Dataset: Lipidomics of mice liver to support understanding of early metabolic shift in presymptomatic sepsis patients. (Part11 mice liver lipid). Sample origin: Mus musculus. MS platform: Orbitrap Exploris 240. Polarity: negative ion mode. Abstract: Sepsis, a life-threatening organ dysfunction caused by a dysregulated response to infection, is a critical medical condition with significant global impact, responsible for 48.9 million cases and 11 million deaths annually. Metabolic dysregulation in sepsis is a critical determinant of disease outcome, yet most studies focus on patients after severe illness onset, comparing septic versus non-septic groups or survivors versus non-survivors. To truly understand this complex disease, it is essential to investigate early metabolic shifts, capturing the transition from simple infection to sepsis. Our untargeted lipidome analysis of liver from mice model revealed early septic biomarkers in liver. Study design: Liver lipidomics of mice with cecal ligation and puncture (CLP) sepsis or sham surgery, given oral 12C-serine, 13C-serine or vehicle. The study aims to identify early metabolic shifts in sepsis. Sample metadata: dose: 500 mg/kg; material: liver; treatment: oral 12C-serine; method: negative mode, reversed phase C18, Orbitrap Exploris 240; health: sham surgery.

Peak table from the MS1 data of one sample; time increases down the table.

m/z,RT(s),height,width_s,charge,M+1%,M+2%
986.471,421,1.6e5,9,-,-,-
932.496,421,6.4e4,7,-,-,-
1106.538,421,5.6e4,8,-,-,-
1148.455,421,5.6e4,9,1,64,-
1116.425,421,5.0e4,8,-,-,-
248.960,422,1.1e5,20,-,-,-
294.885,422,8.7e4,20,-,-,-
930.542,422,5.7e4,10,-,-,-
502.137,423,1.5e5,20,-,-,-
308.908,423,1.1e5,20,-,-,-
342.051,423,5.7e4,19,-,-,-
248.900,424,9.5e4,14,-,-,-
700.492,425,8.0e4,7,1,37,-
232.915,425,5.5e4,15,-,-,-
322.887,425,4.9e4,12,-,-,-
229.920,425,1.1e5,19,-,-,-
492.109,425,9.1e4,11,1,28,90
274.960,425,8.6e4,20,-,-,-
215.868,426,2.0e5,15,-,-,-
207.837,426,1.9e5,13,-,-,-
205.840,426,1.9e5,13,-,-,-
217.866,426,1.5e5,15,-,-,-
261.892,426,1.3e5,19,-,-,-
225.897,426,1.3e5,21,-,-,-
231.917,426,7.7e4,13,-,-,-
209.834,426,7.3e4,9,-,-,-
321.904,426,6.2e4,20,-,-,-
212.911,426,5.9e4,9,-,-,-
220.814,426,5.0e4,8,-,-,-
297.869,426,4.7e4,10,-,-,-
378.918,427,1.2e5,11,-,-,-
255.822,427,1.2e5,13,-,-,-
257.819,427,1.1e5,10,-,-,-
1036.460,427,8.3e4,6,1,55,-
263.889,427,8.1e4,18,-,-,-
246.965,427,6.0e4,19,-,-,-
890.522,427,5.5e4,7,-,-,-
554.868,427,4.7e4,8,-,-,-
912.519,427,2.1e5,7,1,46,15
974.488,427,2.1e5,7,-,-,-
440.888,427,1.9e5,18,-,-,-
310.931,427,1.6e5,15,-,-,-
508.876,427,1.1e5,15,-,-,-
502.859,427,1.0e5,13,-,-,-
434.872,427,1.0e5,19,-,-,-
570.846,427,9.5e4,9,-,-,-
297.003,427,5.5e4,11,-,-,-
860.503,427,5.4e4,5,1,68,-
638.833,427,5.3e4,11,-,-,-
721.224,427,5.3e4,5,-,-,-
310.870,427,4.7e4,18,-,-,-
372.901,428,1.5e5,18,-,-,-
828.506,428,1.2e5,5,1,48,-
1042.478,428,1.1e5,7,1,46,25
1104.448,428,6.9e4,6,1,64,-
226.966,428,6.8e4,10,-,-,-
720.222,428,6.5e4,6,-,-,-
576.863,428,5.9e4,11,-,-,-
366.911,428,5.8e4,18,-,-,-
928.489,428,5.1e4,7,-,-,-
299.866,428,5.1e4,17,-,-,-
1032.451,428,5.0e4,7,-,-,-
964.464,428,4.8e4,7,1,68,-
701.297,429,2.2e5,6,1,45,33
766.515,429,1.9e5,8,1,44,39
793.535,429,8.0e4,6,-,-,-
1172.437,429,5.5e4,5,-,-,-
223.840,429,6.0e4,11,-,-,-
362.874,429,5.5e4,18,-,-,-
730.250,429,5.4e4,5,1,65,-
306.937,430,1.5e5,21,-,-,-
258.952,430,7.8e4,23,-,-,-
299.919,430,7.0e4,3,-,-,-
1152.479,430,5.9e4,3,-,-,-
983.517,431,1.5e5,6,-,-,-
969.507,431,1.3e5,6,-,-,-
1005.495,431,1.1e5,3,-,-,-
1167.444,431,7.7e4,3,1,35,-
1235.434,431,4.7e4,3,-,-,-
1021.523,431,2.5e5,5,1,64,-
231.932,431,2.2e5,9,-,-,-
943.506,431,1.7e5,3,-,-,-
554.479,431,1.5e5,5,-,-,-
1092.494,431,1.4e5,5,1,47,-
1014.486,431,1.3e5,4,-,-,-
622.466,431,1.2e5,3,-,-,-
999.527,431,1.1e5,4,-,-,-
1026.509,431,8.6e4,4,-,-,-
1030.463,431,8.3e4,3,-,-,-
1085.478,431,8.1e4,3,-,-,-
984.465,431,6.9e4,3,-,-,-
884.518,432,2.0e5,5,-,-,-
1001.519,432,2.0e5,6,1,58,-
1086.475,432,1.9e5,3,1,48,-
899.486,432,1.2e5,5,1,51,-
946.495,432,1.2e5,4,-,-,-
962.472,432,9.8e4,4,-,-,-
1022.423,432,7.2e4,3,-,-,-
940.540,433,2.3e5,14,-,-,-
978.507,433,1.5e5,3,-,-,-
861.551,433,7.9e4,8,-,-,-
952.505,433,7.3e4,5,-,-,-
492.361,433,1.8e5,30,-,-,-
960.537,434,1.1e5,13,-,-,-
911.527,434,2.2e5,5,-,-,-
902.591,434,1.6e5,10,-,-,-
206.643,434,1.3e5,10,-,-,-
1031.537,434,1.2e5,6,-,-,-
421.226,435,2.3e5,11,-,-,-
897.556,435,1.2e5,13,-,-,-
894.486,435,1.1e5,6,-,-,-
839.534,435,9.3e4,8,-,-,-
206.638,435,8.8e4,12,-,-,-
227.493,436,1.1e5,13,-,-,-
449.312,436,9.9e4,16,-,-,-
767.543,436,1.3e5,6,-,-,-
739.513,436,9.5e4,5,-,-,-
206.894,436,8.5e4,4,-,-,-
911.443,436,7.8e4,7,-,-,-
201.071,438,2.5e5,10,-,-,-
819.533,438,1.6e5,14,-,-,-
826.692,439,1.6e5,4,-,-,-
726.508,440,1.9e5,9,-,-,-
911.519,440,8.2e4,5,-,-,-
968.489,440,6.7e4,6,-,-,-
896.487,441,2.6e5,5,-,-,-
846.468,441,2.5e5,6,1,53,-
963.538,441,2.1e5,15,-,-,-
941.543,441,1.8e5,12,-,-,-
1022.423,441,1.3e5,9,1,64,-
1008.528,441,9.2e4,4,-,-,-
976.426,441,8.1e4,4,-,-,-
914.458,441,7.1e4,9,-,-,-
802.510,441,6.1e4,5,-,-,-
876.490,442,2.0e5,13,1,71,-
343.994,442,1.6e5,5,-,-,-
1086.477,442,1.4e5,11,-,-,-
1031.536,442,1.0e5,5,-,-,-
910.440,442,9.9e4,6,-,-,-
944.476,442,7.3e4,4,-,-,-
608.330,442,6.3e4,5,-,-,-
992.476,442,5.9e4,10,-,-,-
946.491,442,1.7e5,5,1,38,-
820.466,442,1.6e5,16,1,75,-
746.513,442,1.5e5,6,-,-,-
882.453,442,9.4e4,6,-,-,-
1041.492,442,8.2e4,7,-,-,-
1154.465,442,7.2e4,5,-,-,-
1030.523,442,6.6e4,5,-,-,-
593.122,442,5.9e4,6,-,-,-
1025.509,443,2.2e5,7,-,-,-
1014.488,443,9.4e4,8,-,-,-
1028.441,443,9.4e4,7,-,-,-
222.028,443,6.7e4,7,-,-,-
840.577,443,5.5e4,6,-,-,-
1092.493,444,1.2e5,7,-,-,-
271.007,444,1.2e5,6,-,-,-
962.470,444,1.1e5,10,-,-,-
979.519,444,7.7e4,8,-,-,-
507.293,444,6.8e4,5,-,-,-
973.509,444,9.8e4,7,-,-,-
306.937,444,9.1e4,7,-,-,-
300.013,444,5.7e4,6,-,-,-
341.049,445,1.9e5,7,-,-,-
252.996,445,1.5e5,6,-,-,-
219.845,445,1.3e5,5,-,-,-
225.897,445,1.1e5,7,-,-,-
502.138,445,8.9e4,5,-,-,-
465.247,445,8.6e4,8,-,-,-
986.551,445,8.4e4,5,-,-,-
254.957,445,6.6e4,5,-,-,-
923.570,445,6.4e4,8,-,-,-
248.960,445,6.3e4,5,-,-,-
265.148,445,5.3e4,5,-,-,-
258.952,445,5.2e4,4,-,-,-
440.889,445,4.7e4,4,-,-,-
228.960,446,1.4e5,8,-,-,-
1112.492,446,1.3e5,6,1,72,-
242.944,446,1.1e5,7,-,-,-
815.506,446,9.9e4,4,-,-,-
1040.493,446,9.8e4,3,-,-,-
204.974,446,9.5e4,7,-,-,-
288.936,446,8.9e4,7,-,-,-
1004.522,446,8.2e4,8,-,-,-
1180.478,446,7.8e4,5,-,-,-
1056.533,446,7.8e4,9,-,-,-
467.189,446,7.6e4,5,-,-,-
767.534,446,6.5e4,5,-,-,-
504.135,446,5.8e4,5,-,-,-
1030.458,446,5.5e4,5,-,-,-
212.946,446,5.5e4,7,-,-,-
372.901,446,5.3e4,5,-,-,-
362.875,446,5.3e4,5,-,-,-
904.540,446,2.4e5,7,1,59,-
239.949,446,1.8e5,5,-,-,-
966.555,446,1.7e5,8,1,55,-
235.926,446,1.5e5,9,-,-,-
749.582,446,1.4e5,8,-,-,-
1118.505,446,1.2e5,7,1,62,-
215.868,446,1.2e5,3,-,-,-
